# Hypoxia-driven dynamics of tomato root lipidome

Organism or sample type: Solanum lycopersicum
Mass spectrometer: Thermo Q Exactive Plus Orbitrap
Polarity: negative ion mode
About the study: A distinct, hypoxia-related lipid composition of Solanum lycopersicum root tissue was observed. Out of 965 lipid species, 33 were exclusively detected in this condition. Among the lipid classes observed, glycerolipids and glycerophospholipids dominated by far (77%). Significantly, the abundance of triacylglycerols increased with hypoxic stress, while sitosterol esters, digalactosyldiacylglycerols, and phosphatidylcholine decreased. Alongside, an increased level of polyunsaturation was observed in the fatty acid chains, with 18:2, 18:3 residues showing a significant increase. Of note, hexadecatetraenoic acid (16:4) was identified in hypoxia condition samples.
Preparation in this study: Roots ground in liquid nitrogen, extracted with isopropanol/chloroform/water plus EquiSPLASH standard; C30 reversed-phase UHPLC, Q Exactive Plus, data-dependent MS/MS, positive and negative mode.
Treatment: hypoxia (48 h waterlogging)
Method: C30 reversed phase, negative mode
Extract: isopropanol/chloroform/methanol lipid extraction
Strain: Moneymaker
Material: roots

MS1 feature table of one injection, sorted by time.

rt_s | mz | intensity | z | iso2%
996 | 201.858 | 9.8e4 | - | -
996 | 340.860 | 9.3e4 | - | -
996 | 384.263 | 9.2e4 | - | -
996 | 115.915 | 8.3e4 | - | -
996 | 779.605 | 7.4e4 | 1 | -
998 | 259.901 | 1.6e5 | - | -
998 | 331.829 | 6.4e4 | - | -
998 | 700.501 | 6.0e4 | 1 | -
998 | 274.896 | 5.7e4 | - | -
998 | 260.899 | 5.3e4 | - | -
1000 | 113.023 | 2.2e5 | - | -
1000 | 256.906 | 8.5e4 | - | -
1000 | 679.497 | 5.1e4 | - | -
1001 | 814.606 | 1.5e5 | 1 | -
1001 | 116.932 | 5.3e4 | - | -
1003 | 749.534 | 4.6e5 | 1 | 14
1003 | 226.978 | 3.9e5 | - | -
1003 | 699.498 | 1.3e5 | - | -
1003 | 788.545 | 5.4e4 | 1 | -
1004 | 145.049 | 4.7e5 | - | -
1004 | 100.925 | 2.9e5 | - | -
1004 | 158.981 | 9.2e4 | - | -
1004 | 159.041 | 6.5e4 | - | -
1006 | 704.523 | 6.4e4 | 1 | -
1006 | 158.892 | 6.0e4 | - | -
1008 | 112.987 | 1.5e5 | - | -
1011 | 956.675 | 2.4e5 | 1 | 28
1011 | 738.508 | 7.2e4 | - | -
1012 | 890.469 | 5.1e4 | - | -
1014 | 768.555 | 5.5e5 | 1 | 16
1014 | 521.340 | 1.2e5 | 1 | 29
1014 | 891.469 | 1.0e5 | 1 | -
1014 | 930.659 | 7.8e4 | 1 | -
1017 | 643.179 | 2.9e5 | 1 | -
1017 | 146.922 | 2.7e5 | - | -
1017 | 597.189 | 2.7e5 | 1 | -
1017 | 806.592 | 6.2e4 | - | -
1019 | 112.945 | 1.9e5 | - | -
1019 | 775.550 | 9.8e4 | 1 | -
1019 | 158.909 | 7.5e4 | - | -
1020 | 115.923 | 7.5e4 | - | -
1022 | 629.127 | 6.6e4 | 1 | -
1022 | 846.632 | 6.0e4 | 1 | -
1024 | 117.918 | 3.4e5 | - | -
1025 | 844.608 | 4.8e5 | 1 | 19
1025 | 146.922 | 2.6e5 | - | -
1025 | 158.969 | 8.6e4 | - | -
1025 | 111.007 | 6.1e4 | - | -
1027 | 826.561 | 1.9e5 | 1 | 18
1027 | 115.880 | 5.9e4 | - | -
1027 | 738.551 | 5.5e4 | 1 | -
1028 | 666.529 | 1.7e5 | 1 | -
1028 | 784.541 | 5.5e4 | - | -
1030 | 598.542 | 2.3e5 | 1 | -
1030 | 112.946 | 1.6e5 | - | -
1030 | 113.024 | 1.4e5 | - | -
1030 | 712.520 | 1.2e5 | 1 | -
1030 | 115.961 | 5.9e4 | - | -
1030 | 840.576 | 5.8e4 | 1 | -
1032 | 756.555 | 2.3e5 | 1 | 14
1032 | 112.988 | 1.9e5 | - | -
1033 | 832.608 | 5.2e5 | 1 | 12
1033 | 856.607 | 4.7e5 | 1 | 20
1033 | 594.511 | 6.2e4 | 1 | -
1035 | 801.574 | 1.4e5 | 1 | -
1035 | 794.571 | 1.1e5 | 1 | -
1035 | 583.136 | 9.0e4 | - | -
1036 | 173.925 | 1.3e5 | - | -
1036 | 206.883 | 8.9e4 | - | -
1036 | 158.892 | 7.5e4 | - | -
1038 | 112.981 | 1.8e5 | - | -
1038 | 158.981 | 9.2e4 | - | -
1038 | 203.883 | 6.7e4 | - | -
1038 | 116.923 | 6.0e4 | - | -
1040 | 116.923 | 6.4e4 | - | -
1041 | 117.918 | 4.1e5 | - | -
1041 | 115.878 | 8.9e4 | - | -
1041 | 115.915 | 8.3e4 | - | -
1041 | 116.886 | 5.6e4 | - | -
1041 | 144.916 | 5.2e4 | - | -
1045 | 127.039 | 1.0e5 | - | -
1046 | 159.978 | 5.2e5 | - | -
1046 | 113.023 | 2.5e5 | - | -
1046 | 112.980 | 2.0e5 | - | -
1048 | 827.590 | 2.7e5 | 1 | -
1048 | 134.921 | 1.6e5 | - | -
1048 | 763.550 | 1.1e5 | 1 | -
1048 | 158.968 | 1.0e5 | - | -
1048 | 212.849 | 5.7e4 | - | -
1049 | 200.858 | 4.2e5 | - | -
1049 | 112.980 | 1.9e5 | - | -
1049 | 128.927 | 9.9e4 | - | -
1049 | 204.882 | 6.0e4 | - | -
1051 | 854.629 | 8.4e4 | 1 | -
1051 | 134.926 | 6.3e4 | - | -
1051 | 180.883 | 5.8e4 | - | -
1052 | 159.982 | 5.4e4 | - | -
1054 | 112.979 | 1.3e5 | - | -
1054 | 201.858 | 1.2e5 | - | -
1054 | 112.998 | 9.6e4 | - | -
